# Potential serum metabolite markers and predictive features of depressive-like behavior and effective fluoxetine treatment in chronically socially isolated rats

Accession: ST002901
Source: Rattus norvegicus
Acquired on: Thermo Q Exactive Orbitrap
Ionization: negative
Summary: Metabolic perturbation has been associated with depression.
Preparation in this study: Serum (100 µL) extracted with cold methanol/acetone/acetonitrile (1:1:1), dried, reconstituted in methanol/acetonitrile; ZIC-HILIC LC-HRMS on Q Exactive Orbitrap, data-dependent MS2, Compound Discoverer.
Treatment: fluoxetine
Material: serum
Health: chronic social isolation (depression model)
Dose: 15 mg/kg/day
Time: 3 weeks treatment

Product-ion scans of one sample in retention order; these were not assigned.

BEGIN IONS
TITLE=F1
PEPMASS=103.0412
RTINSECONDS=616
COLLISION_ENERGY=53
103.042 100
73.030 33
59.014 85
57.034 61
END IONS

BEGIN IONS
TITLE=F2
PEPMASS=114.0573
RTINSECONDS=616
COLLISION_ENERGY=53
114.057 100
86.034 10
84.305 3
72.761 3
62.503 4
60.204 3
END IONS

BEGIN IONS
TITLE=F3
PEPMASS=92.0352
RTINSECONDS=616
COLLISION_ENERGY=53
92.035 100
85.619 7
77.219 7
75.992 9
67.840 8
END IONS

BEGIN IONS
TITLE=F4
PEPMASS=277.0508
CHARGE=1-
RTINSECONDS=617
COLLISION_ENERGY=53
195.181 44
130.003 39
71.014 55
59.014 100
END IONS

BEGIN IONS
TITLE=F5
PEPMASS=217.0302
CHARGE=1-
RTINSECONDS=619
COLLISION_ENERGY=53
185.705 100
163.058 96
95.297 85
90.335 90
76.966 97
66.563 87
61.723 78
END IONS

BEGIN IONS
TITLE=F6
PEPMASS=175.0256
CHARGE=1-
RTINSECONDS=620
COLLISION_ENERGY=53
97.973 54
75.009 53
71.014 50
59.014 100
END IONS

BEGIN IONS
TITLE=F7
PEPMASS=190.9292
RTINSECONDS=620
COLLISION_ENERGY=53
158.333 33
132.594 40
110.235 35
107.901 35
102.950 100
95.261 39
87.926 43
67.169 29
59.228 30
58.219 29
51.222 28
END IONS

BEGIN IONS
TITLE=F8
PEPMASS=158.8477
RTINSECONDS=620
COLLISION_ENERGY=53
158.848 100
154.095 30
149.840 30
131.900 32
59.003 29
END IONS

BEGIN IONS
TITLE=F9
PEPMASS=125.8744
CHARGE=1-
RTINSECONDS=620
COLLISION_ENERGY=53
91.975 100
80.984 76
61.422 67
56.100 73
END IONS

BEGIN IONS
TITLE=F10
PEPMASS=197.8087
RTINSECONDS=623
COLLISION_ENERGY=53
197.809 48
162.840 100
160.843 41
91.974 1
END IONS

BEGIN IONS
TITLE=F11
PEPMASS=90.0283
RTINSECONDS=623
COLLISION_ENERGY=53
90.028 100
56.719 2
56.716 3
52.810 2
END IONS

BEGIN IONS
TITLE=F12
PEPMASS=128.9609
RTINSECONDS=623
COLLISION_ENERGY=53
106.642 39
88.625 36
84.944 100
67.095 35
66.192 39
65.251 34
57.120 39
55.757 35
END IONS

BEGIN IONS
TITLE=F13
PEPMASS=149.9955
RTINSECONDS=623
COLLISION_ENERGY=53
149.995 100
144.473 39
112.227 41
94.556 38
84.962 36
75.068 36
73.284 40
50.890 33
END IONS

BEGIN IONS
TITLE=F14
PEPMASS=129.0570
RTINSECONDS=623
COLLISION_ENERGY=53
129.057 51
84.944 100
55.987 24
53.018 26
END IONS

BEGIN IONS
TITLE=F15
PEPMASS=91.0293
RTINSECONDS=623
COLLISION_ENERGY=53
91.029 100
57.132 17
END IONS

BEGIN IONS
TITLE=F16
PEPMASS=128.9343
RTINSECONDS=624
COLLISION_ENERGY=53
85.292 33
84.943 100
82.805 35
74.076 37
57.034 40
55.566 32
END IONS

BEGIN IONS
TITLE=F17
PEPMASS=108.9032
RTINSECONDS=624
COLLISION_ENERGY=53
61.759 100
56.066 97
53.951 89
END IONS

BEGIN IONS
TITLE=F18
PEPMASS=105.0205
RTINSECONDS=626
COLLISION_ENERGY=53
105.021 100
91.974 50
75.009 45
72.993 51
END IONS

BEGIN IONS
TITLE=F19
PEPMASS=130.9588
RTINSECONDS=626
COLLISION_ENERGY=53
87.046 42
85.066 100
68.477 41
60.646 47
60.134 41
54.296 39
50.330 35
END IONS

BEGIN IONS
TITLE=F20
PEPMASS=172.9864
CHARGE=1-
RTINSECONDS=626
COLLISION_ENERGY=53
130.028 14
121.633 14
114.715 12
89.025 100
87.302 13
86.718 12
75.931 14
66.174 13
63.235 13
59.302 11
53.730 11
END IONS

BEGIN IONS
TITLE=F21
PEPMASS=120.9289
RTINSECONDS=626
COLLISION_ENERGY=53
105.100 100
58.905 97
56.021 81
END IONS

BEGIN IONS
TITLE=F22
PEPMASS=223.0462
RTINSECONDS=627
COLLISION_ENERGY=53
186.230 85
132.042 100
81.931 92
80.963 90
67.096 80
51.031 85
END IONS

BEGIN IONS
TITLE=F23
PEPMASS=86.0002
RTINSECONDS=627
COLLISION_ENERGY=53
86.000 100
73.205 44
63.933 45
59.682 38
END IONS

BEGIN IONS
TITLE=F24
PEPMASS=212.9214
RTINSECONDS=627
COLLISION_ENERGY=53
208.057 93
191.803 88
163.783 75
147.515 90
120.204 100
111.615 72
107.862 88
75.224 79
74.366 88
71.671 73
59.778 71
53.762 70
50.354 82
END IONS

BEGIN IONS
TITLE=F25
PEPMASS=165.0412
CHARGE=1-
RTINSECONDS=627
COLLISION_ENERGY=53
156.671 100
106.275 87
96.015 83
86.806 82
56.310 84
55.359 71
54.964 73
END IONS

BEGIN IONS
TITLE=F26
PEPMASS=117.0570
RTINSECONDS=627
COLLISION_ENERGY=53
117.057 22
78.871 22
73.030 100
71.050 24
END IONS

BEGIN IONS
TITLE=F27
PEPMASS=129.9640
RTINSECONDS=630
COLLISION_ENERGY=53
71.045 100
53.051 99
END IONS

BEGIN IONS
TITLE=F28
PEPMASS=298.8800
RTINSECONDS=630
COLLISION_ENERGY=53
114.454 100
110.728 99
59.097 83
56.655 75
54.465 70
END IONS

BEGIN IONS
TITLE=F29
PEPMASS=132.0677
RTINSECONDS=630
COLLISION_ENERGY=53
132.068 100
112.042 41
99.291 33
76.203 27
END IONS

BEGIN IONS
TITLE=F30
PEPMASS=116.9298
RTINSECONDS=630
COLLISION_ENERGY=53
116.930 40
73.030 100
71.050 66
END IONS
